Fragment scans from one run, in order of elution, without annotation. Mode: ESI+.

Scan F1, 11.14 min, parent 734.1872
117.0960 100
175.1381 64
389.2519 50
419.2639 54
424.2748 60
438.2878 60
447.2961 64
453.2942 54
467.3107 53
482.3184 56
563.3804 57
621.4210 61
679.4614 56
687.1390 56
709.4739 55
730.8292 58
731.1678 100
731.4993 82

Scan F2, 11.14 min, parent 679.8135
117.0957 80
157.1266 34
175.1373 52
186.1286 30
233.1782 32
313.2024 32
380.2487 47
389.2538 76
409.2704 62
438.2906 69
447.2955 95
467.3120 59
496.3340 46
505.3372 100
525.3546 43
554.3771 28
563.3789 76
621.4211 81

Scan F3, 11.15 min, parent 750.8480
117.0954 6
175.1378 5
389.2544 6
417.2673 6
438.2913 5
446.2886 8
447.2945 7
467.3111 6
475.3075 6
504.3297 6
504.8320 4
505.3367 6
533.3492 5
563.3772 5
621.4199 5
679.4608 5
737.5026 5
750.8495 100

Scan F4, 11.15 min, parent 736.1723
117.0956 8
389.2527 5
395.2536 7
409.2704 8
419.2664 6
424.2764 7
438.2916 7
447.2946 7
453.2948 8
467.3120 7
482.3185 7
496.3328 6
505.3342 6
511.3354 7
540.3579 7
651.4272 5
679.4617 7
736.1730 100

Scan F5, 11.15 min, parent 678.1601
117.0961 85
175.1369 47
233.1778 38
380.2500 41
389.2534 74
409.2703 77
438.2906 70
447.2961 94
467.3105 69
496.3319 57
505.3372 78
525.3536 39
563.3772 57
621.4208 63
674.6995 100
674.9532 99
675.2039 67
675.4532 33

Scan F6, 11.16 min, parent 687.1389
117.0956 5
175.1369 3
380.2484 5
389.2528 7
409.2694 8
438.2906 8
438.7917 5
447.2944 9
467.3118 8
467.8127 4
496.3314 6
505.3358 8
525.3528 5
554.3735 3
563.3785 7
621.4189 8
679.4605 9
687.1390 100

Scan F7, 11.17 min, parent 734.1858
117.0955 100
175.1368 69
395.2539 54
409.2693 56
419.2647 70
424.2739 74
447.2927 66
453.2948 61
482.3175 66
496.3317 50
505.3357 54
511.3381 57
563.3774 55
621.4202 55
651.4301 53
679.4628 58
686.8006 49
709.4693 58

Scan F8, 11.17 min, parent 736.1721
117.0949 6
175.1377 5
395.2535 5
409.2697 7
419.2633 6
424.2753 6
438.2928 6
447.2938 7
453.2949 7
467.3112 7
482.3160 7
496.3309 5
505.3356 6
511.3379 6
563.3759 5
621.4199 5
679.4616 6
736.1718 100

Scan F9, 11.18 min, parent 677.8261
117.0958 35
175.1369 28
380.2483 23
389.2519 32
409.2688 32
438.2907 31
438.7948 20
447.2934 46
467.3101 34
496.3337 27
505.3346 33
563.3783 30
621.4158 25
674.4490 51
674.7004 100
674.9525 89
675.2012 47
675.4496 24

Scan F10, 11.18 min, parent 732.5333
117.0953 96
175.1372 81
389.2525 61
395.2516 58
409.2684 81
419.2634 77
424.2751 67
438.2909 97
447.2948 80
453.2966 100
467.3111 80
482.3177 75
496.3318 65
511.3362 76
563.3779 62
621.4183 65
679.4603 85
709.4713 77

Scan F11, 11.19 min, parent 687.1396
117.0956 5
380.2487 5
389.2528 7
409.2690 7
438.2907 8
438.7930 4
447.2947 8
467.3109 8
467.8130 3
496.3321 6
496.8340 3
505.3362 7
525.3534 5
563.3777 7
621.4195 7
679.4623 9
680.4645 3
687.1396 100

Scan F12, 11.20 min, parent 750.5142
117.0956 6
157.1259 4
389.2519 4
405.2482 4
417.2654 4
438.2906 4
446.2871 5
447.2942 5
475.3087 5
496.3316 4
504.3270 5
505.3351 4
562.3737 4
563.3771 4
621.4207 4
679.4611 5
737.4998 5
750.5139 100

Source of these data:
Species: Mus musculus
Mass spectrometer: impact
Sample: treatment: uninfected control; extract: 50% methanol; method: LC-MS C18 positive ESI, maXis Impact; time: day 0 post-infection; material: feces; infection phase: pre; latitude and longitude as deposited: 32.84 N, 117.26 W; health: healthy
Tags: Chagas, fecal, Trypanosoma cruzi
MassIVE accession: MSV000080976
